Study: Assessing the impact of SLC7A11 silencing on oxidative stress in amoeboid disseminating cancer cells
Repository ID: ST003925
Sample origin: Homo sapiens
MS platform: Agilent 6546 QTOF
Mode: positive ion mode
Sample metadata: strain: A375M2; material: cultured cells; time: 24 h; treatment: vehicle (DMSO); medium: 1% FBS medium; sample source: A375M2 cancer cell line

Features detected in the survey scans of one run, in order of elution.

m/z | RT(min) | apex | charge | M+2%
339.175 | 18.26 | 1.5e4 | 1 | -
808.574 | 18.26 | 5.2e3 | - | -
590.316 | 18.28 | 9.3e3 | 1 | -
568.336 | 18.28 | 8.0e3 | - | -
599.234 | 18.29 | 9.5e3 | - | -
452.310 | 18.29 | 6.0e3 | 1 | -
408.290 | 18.29 | 5.7e3 | - | -
357.181 | 18.31 | 6.4e3 | - | -
360.336 | 18.31 | 5.2e3 | - | -
279.157 | 18.33 | 2.4e4 | - | -
407.164 | 18.33 | 1.1e4 | - | -
221.115 | 18.33 | 7.2e3 | - | -
189.014 | 18.33 | 6.9e3 | - | -
277.177 | 18.33 | 6.8e3 | - | -
533.361 | 18.33 | 6.1e3 | - | -
474.292 | 18.33 | 5.8e3 | - | -
121.038 | 18.33 | 5.3e3 | - | -
548.270 | 18.34 | 1.2e4 | 1 | -
832.575 | 18.34 | 6.2e3 | - | -
673.205 | 18.34 | 5.9e3 | - | -
570.250 | 18.34 | 5.5e3 | - | -
526.287 | 18.36 | 9.4e3 | 1 | -
381.143 | 18.36 | 8.3e3 | - | -
283.280 | 18.36 | 5.7e3 | - | -
810.592 | 18.36 | 5.7e3 | - | -
456.317 | 18.38 | 7.5e3 | - | -
389.169 | 18.38 | 6.9e3 | - | -
365.190 | 18.38 | 6.7e3 | - | -
315.154 | 18.38 | 6.6e3 | - | -
428.370 | 18.39 | 2.3e4 | - | -
372.362 | 18.39 | 1.1e4 | - | -
280.160 | 18.39 | 5.5e3 | - | -
423.195 | 18.41 | 2.8e4 | 1 | -
481.251 | 18.41 | 2.0e4 | - | -
480.341 | 18.41 | 1.3e4 | 1 | -
433.337 | 18.41 | 9.1e3 | - | -
426.354 | 18.41 | 6.7e3 | - | -
411.355 | 18.43 | 3.2e4 | 1 | -
566.317 | 18.43 | 1.8e4 | 1 | -
372.344 | 18.43 | 1.5e4 | 1 | -
434.336 | 18.43 | 1.4e4 | 1 | 74
653.356 | 18.43 | 9.6e3 | 1 | -
945.659 | 18.43 | 6.2e3 | - | -
539.242 | 18.43 | 5.4e3 | - | -
771.452 | 18.44 | 1.5e4 | 1 | 22
544.335 | 18.44 | 1.4e4 | 1 | -
381.179 | 18.46 | 3.0e4 | 1 | 11
502.323 | 18.46 | 1.2e4 | - | -
895.579 | 18.46 | 7.8e3 | 1 | -
569.379 | 18.46 | 6.5e3 | - | -
530.354 | 18.48 | 9.2e3 | - | -
397.154 | 18.48 | 6.9e3 | - | -
324.358 | 18.48 | 5.2e3 | - | -
542.316 | 18.48 | 5.1e3 | - | -
223.110 | 18.49 | 1.1e4 | - | -
508.372 | 18.49 | 8.3e3 | 1 | -
184.204 | 18.51 | 3.1e4 | 1 | -
326.656 | 18.51 | 9.0e3 | - | -
326.698 | 18.51 | 7.4e3 | 2 | -
326.678 | 18.51 | 7.2e3 | 3 | -
326.720 | 18.51 | 5.9e3 | - | -
326.808 | 18.51 | 5.4e3 | - | -
524.270 | 18.53 | 1.8e4 | 1 | -
502.288 | 18.53 | 1.6e4 | 1 | -
546.252 | 18.53 | 7.0e3 | 1 | -
609.331 | 18.54 | 1.8e4 | 1 | -
345.181 | 18.54 | 1.2e4 | 1 | 22
590.317 | 18.54 | 6.4e3 | 1 | -
568.335 | 18.54 | 5.7e3 | - | -
226.949 | 18.56 | 9.9e3 | - | -
495.216 | 18.56 | 7.0e3 | - | -
1068.797 | 18.58 | 8.8e3 | - | -
353.133 | 18.59 | 1.0e4 | - | -
783.563 | 18.59 | 5.3e3 | - | -
550.286 | 18.61 | 2.4e4 | 1 | -
528.304 | 18.61 | 2.4e4 | 1 | -
167.032 | 18.61 | 2.3e4 | 1 | -
416.272 | 18.61 | 1.4e4 | - | -
572.268 | 18.61 | 1.3e4 | 1 | -
599.232 | 18.61 | 5.6e3 | 1 | -
354.282 | 18.63 | 6.7e3 | - | -
387.286 | 18.63 | 5.6e3 | - | -
573.167 | 18.63 | 5.2e3 | - | -
392.284 | 18.64 | 2.7e4 | - | -
149.030 | 18.64 | 1.6e4 | - | -
340.391 | 18.64 | 6.2e3 | - | -
479.200 | 18.64 | 5.1e3 | - | -
436.339 | 18.66 | 1.1e4 | 1 | -
209.152 | 18.66 | 1.1e4 | - | -
416.369 | 18.68 | 1.0e4 | - | -
945.668 | 18.68 | 5.7e3 | - | -
431.294 | 18.68 | 5.2e3 | - | -
440.407 | 18.69 | 1.6e4 | 1 | -
761.578 | 18.69 | 5.7e3 | - | -
504.302 | 18.69 | 5.7e3 | - | -
566.317 | 18.74 | 1.1e4 | 1 | -
544.335 | 18.74 | 6.8e3 | 1 | -
343.243 | 18.74 | 5.1e3 | - | -
358.347 | 18.78 | 5.5e3 | 1 | -
897.523 | 18.79 | 1.6e4 | 1 | 26
